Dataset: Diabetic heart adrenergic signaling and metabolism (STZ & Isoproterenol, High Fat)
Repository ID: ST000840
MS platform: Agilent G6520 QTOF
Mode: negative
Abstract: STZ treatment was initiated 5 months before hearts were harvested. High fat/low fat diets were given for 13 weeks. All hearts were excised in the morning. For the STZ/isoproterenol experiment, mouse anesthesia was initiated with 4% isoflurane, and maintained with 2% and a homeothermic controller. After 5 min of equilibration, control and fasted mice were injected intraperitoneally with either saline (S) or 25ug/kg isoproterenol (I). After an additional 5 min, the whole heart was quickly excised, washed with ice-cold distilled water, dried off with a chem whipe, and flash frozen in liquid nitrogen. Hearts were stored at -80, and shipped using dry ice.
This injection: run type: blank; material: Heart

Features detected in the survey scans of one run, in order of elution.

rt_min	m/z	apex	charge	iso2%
27.09	589.428	1.4e3	1	-
27.11	578.463	1.5e3	-	-
27.12	555.418	2.3e3	-	-
27.12	531.418	1.9e3	1	-
27.12	433.275	1.9e3	-	-
27.12	597.213	1.7e3	1	-
27.12	595.467	1.4e3	-	-
27.16	533.426	1.6e3	-	-
27.16	551.443	1.4e3	1	-
27.17	520.090	2.7e3	-	-
27.17	194.901	2.3e3	-	-
27.19	521.087	3.7e3	-	-
27.19	309.159	1.5e3	-	-
27.21	227.189	4.0e3	1	-
27.24	558.437	4.5e3	-	-
27.24	533.433	1.6e3	-	-
27.26	311.154	3.0e3	1	-
27.27	293.165	4.5e3	1	-
27.27	241.204	3.2e3	-	-
27.27	522.087	1.5e3	-	-
27.31	359.102	2.6e3	-	-
27.31	280.223	1.7e3	-	-
27.32	325.168	4.2e3	1	-
27.34	307.179	1.7e3	-	-
27.37	427.120	3.0e3	-	-
27.37	339.184	1.8e3	-	-
27.37	828.960	1.6e3	1	-
27.39	543.078	4.7e3	1	32
27.39	462.185	2.4e3	1	-
27.41	485.064	1.6e3	1	106
27.41	463.097	1.3e3	-	-
27.42	579.053	1.8e3	1	48
27.46	615.222	4.7e3	1	-
27.46	409.218	3.1e3	1	-
27.46	554.326	2.1e3	1	-
27.49	557.304	2.1e3	1	-
27.49	530.282	2.0e3	1	44
27.49	269.235	1.7e3	-	-
27.51	248.962	1.4e3	-	-
27.54	194.895	1.8e3	-	-
27.56	599.219	2.6e3	1	-
27.57	561.465	5.5e3	1	-
27.67	396.022	3.3e3	1	14
27.71	391.272	2.1e3	-	-
27.79	515.131	3.1e3	1	57
27.80	479.156	3.2e3	-	-
27.82	291.070	2.3e3	-	-
27.84	584.335	2.3e3	1	16
27.84	194.900	2.0e3	-	-
27.87	437.248	1.5e3	1	-
27.87	659.173	1.3e3	1	46
27.97	863.535	2.7e3	-	-
27.97	262.993	1.3e3	-	-
28.04	194.896	1.9e3	-	-
28.15	864.539	1.6e3	-	-
28.20	603.937	1.5e3	-	-
28.27	644.477	1.5e3	-	-
28.35	679.133	2.1e3	-	-
28.40	194.900	2.1e3	-	-
28.40	681.133	1.8e3	-	-
28.48	336.883	1.5e3	-	-
28.48	819.559	1.5e3	-	-
28.50	198.942	1.4e3	-	-
28.57	894.557	1.5e3	-	-
28.58	392.273	1.5e3	-	-
28.60	194.896	1.6e3	-	-
28.63	208.923	1.5e3	-	-
28.65	391.271	4.8e3	-	-
28.68	332.255	1.9e3	-	-
28.68	194.903	1.7e3	-	-
28.68	367.226	1.6e3	-	-
28.70	791.561	1.5e3	-	-
28.80	670.492	1.7e3	-	-
28.83	176.035	1.3e3	-	-
28.93	817.571	1.3e3	-	-
29.02	353.016	1.9e3	-	-
29.05	353.020	1.7e3	-	-
29.06	750.506	1.8e3	-	-
29.31	194.900	1.7e3	-	-
29.36	248.960	1.4e3	-	-
29.46	389.291	1.9e3	-	-
29.60	194.897	1.7e3	-	-
29.63	329.272	2.8e3	-	-
29.66	792.546	1.5e3	1	-
29.71	793.280	1.6e3	1	-
29.76	831.253	3.5e3	1	27
29.81	829.254	4.8e3	1	-
29.86	983.963	2.2e3	-	-
29.88	828.960	1.4e3	-	-
29.96	792.540	1.4e3	-	-
29.98	211.068	1.4e3	-	-
30.01	738.478	1.9e3	-	-
30.06	194.894	1.5e3	-	-
30.08	745.518	1.4e3	-	-
30.24	584.236	3.6e3	-	-
30.33	847.550	1.5e3	-	-
30.37	695.436	3.0e3	-	-
30.44	673.455	3.3e3	-	-
30.49	674.459	1.6e3	-	-
30.49	745.501	1.4e3	-	-
30.52	744.526	2.6e3	-	-
30.54	746.481	1.7e3	-	-
30.61	732.470	2.5e3	-	-
30.62	759.542	2.5e3	-	-
30.64	701.481	1.5e3	-	-
30.76	700.477	3.7e3	-	-
30.79	728.502	1.8e3	-	-
30.79	808.550	1.6e3	-	-
30.79	746.472	1.5e3	1	-
30.81	819.563	5.5e3	-	-
30.89	714.476	1.4e3	-	-
30.91	796.518	4.1e3	-	-
30.91	696.444	1.4e3	-	-
30.96	758.541	5.0e3	-	-
30.97	797.518	1.8e3	-	-
31.05	745.492	1.4e3	-	-
31.12	795.523	5.1e3	-	-
31.20	771.458	1.4e3	-	-
31.22	871.560	4.8e3	-	-
31.24	728.508	1.5e3	-	-
31.34	872.564	1.7e3	-	-
31.34	684.567	1.6e3	-	-
31.37	714.484	1.6e3	-	-
31.45	248.960	1.4e3	-	-
31.49	808.551	1.9e3	-	-
31.52	868.575	4.7e3	-	-
31.57	749.488	1.8e3	-	-
31.57	840.544	1.4e3	-	-
31.68	1024.328	1.6e3	-	-
31.72	869.580	2.8e3	-	-
31.78	1023.326	1.9e3	-	-
31.80	1025.326	1.7e3	-	-
31.88	841.937	1.6e3	-	-
32.08	248.960	1.4e3	-	-
32.13	828.961	1.5e3	-	-
32.25	758.513	1.5e3	-	-
32.33	959.940	1.5e3	-	-
32.38	723.476	1.9e3	-	-
32.55	722.474	3.2e3	-	-
32.60	727.502	1.6e3	-	-
32.63	817.546	1.8e3	-	-
32.65	754.510	1.4e3	-	-
32.73	726.499	3.8e3	-	-
32.76	721.450	3.3e3	-	-
32.76	770.539	2.0e3	-	-
32.78	784.553	4.2e3	1	23
32.81	822.538	5.1e3	1	-
32.91	725.485	5.2e3	-	-
32.91	758.485	1.6e3	-	-
32.99	848.563	3.8e3	-	-
32.99	816.544	3.0e3	-	-
33.08	771.535	1.4e3	-	-
33.23	754.513	1.4e3	-	-
33.38	248.960	1.5e3	-	-
33.44	258.906	1.9e3	-	-
33.44	700.494	1.4e3	1	-
33.54	248.958	1.3e3	-	-
34.72	821.552	1.4e3	-	-
